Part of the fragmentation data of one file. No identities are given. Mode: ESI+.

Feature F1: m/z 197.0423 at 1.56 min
177.0213 19
167.8237 19
155.0155 21
115.1438 21
115.0084 19
61.0289 100
50.9253 20

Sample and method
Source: Ginkgo biloba
Instrument: 6520B Q-TOF LC/MS
This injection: material: 3,4,5-Trihydroxycyclohexene-1-carboxylic acid; run type: standard
Title: MS/MS spectra of 48 purified compounds from Ginkgo Biloba
Accession: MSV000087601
